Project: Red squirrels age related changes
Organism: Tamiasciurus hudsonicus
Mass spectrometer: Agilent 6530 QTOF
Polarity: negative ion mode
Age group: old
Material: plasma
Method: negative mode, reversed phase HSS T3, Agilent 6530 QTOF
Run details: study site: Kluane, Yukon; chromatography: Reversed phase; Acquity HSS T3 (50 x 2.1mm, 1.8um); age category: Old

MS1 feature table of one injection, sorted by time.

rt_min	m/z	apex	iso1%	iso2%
17.41	497.276	8.8e3	37	12
17.41	349.201	7.1e3	20	-
17.41	388.181	2.0e3	-	-
17.42	507.234	1.9e3	-	-
17.42	445.205	1.7e3	-	-
17.42	359.171	9.8e3	23	6
17.42	298.184	7.6e3	25	11
17.43	177.164	2.7e3	22	-
17.43	334.162	1.9e3	-	-
17.43	164.926	1.8e3	-	-
17.46	673.308	2.8e3	47	-
17.47	309.170	9.3e3	20	-
17.47	525.264	1.9e3	-	-
17.47	644.309	2.0e3	53	-
17.48	255.121	5.1e3	15	-
17.49	413.217	4.4e3	25	-
17.49	245.092	2.4e3	16	37
17.51	262.070	1.6e3	-	-
17.52	285.206	4.0e3	19	-
17.52	383.243	2.5e3	32	-
17.53	337.239	4.1e3	20	-
17.53	373.259	2.8e3	22	-
17.54	653.292	3.7e3	-	-
17.55	287.612	1.7e3	-	-
17.56	431.217	2.1e3	-	-
17.57	415.232	4.1e3	24	-
17.57	361.165	2.7e3	26	-
17.57	329.154	2.3e3	27	-
17.58	687.288	1.7e3	-	-
17.60	239.165	4.8e3	22	-
17.62	671.293	3.6e3	35	-
17.62	431.210	2.7e3	28	-
17.62	283.156	2.1e3	-	-
17.62	511.276	1.7e3	-	-
17.62	180.973	3.0e3	-	-
17.63	355.210	2.2e3	-	-
17.65	207.836	4.0e3	-	-
17.66	433.210	2.3e3	24	-
17.67	541.335	2.0e3	39	-
17.67	509.251	2.8e3	37	-
17.67	417.212	2.8e3	27	-
17.68	463.234	6.9e3	28	-
17.69	241.146	3.4e3	-	-
17.69	469.227	3.1e3	-	-
17.69	219.847	2.1e3	20	-
17.69	491.228	1.9e3	-	-
17.70	349.200	1.7e3	27	-
17.70	527.273	1.6e3	-	-
17.71	359.182	1.8e3	36	-
17.72	513.271	4.6e3	-	-
17.73	240.161	3.6e3	-	-
17.73	297.133	2.8e3	-	-
17.74	514.267	1.9e3	46	-
17.74	563.248	1.9e3	28	-
17.75	498.288	1.9e3	-	-
17.77	309.171	4.2e3	19	8
17.77	507.229	2.9e3	-	-
17.77	102.956	1.8e3	-	-
17.78	491.230	3.3e3	-	-
17.82	163.897	1.9e3	-	-
17.82	265.852	1.7e3	-	-
17.83	243.160	1.0e4	13	-
17.83	593.259	9.8e3	31	8
17.83	293.176	6.1e3	20	-
17.83	144.923	2.6e3	-	-
17.83	269.839	1.9e3	-	-
17.84	344.154	4.1e3	-	-
17.84	583.230	3.8e3	35	39
17.84	335.223	3.4e3	25	-
17.84	265.145	2.4e3	-	-
17.84	661.246	2.1e3	41	-
17.84	625.198	1.9e3	39	-
17.85	493.249	6.2e3	35	-
17.85	559.287	2.3e3	36	-
17.86	529.275	1.8e3	-	-
17.87	215.869	2.2e3	-	-
17.88	590.319	3.1e3	40	-
17.89	174.956	7.0e3	-	-
17.90	100.934	5.7e3	-	-
17.90	227.129	4.4e3	-	-
17.90	183.139	3.3e3	-	-
17.90	415.231	3.3e3	28	-
17.90	134.888	2.2e3	-	-
17.92	413.217	2.5e3	26	-
17.93	559.223	2.3e3	30	-
17.93	512.269	2.0e3	-	-
17.93	541.291	1.8e3	-	-
17.94	509.271	2.3e3	-	-
17.95	233.122	6.6e3	13	-
17.96	342.211	1.7e3	-	-
17.97	627.374	4.4e3	41	15
18.03	541.334	8.3e3	37	-
18.04	215.165	3.6e3	18	-
18.05	595.275	3.0e3	39	10
18.06	513.271	1.0e4	31	-
18.06	253.143	1.9e3	-	-
18.07	253.145	2.0e3	-	-
18.11	673.308	9.7e3	36	12
18.12	525.337	2.3e3	-	-
18.12	512.280	1.7e3	-	-
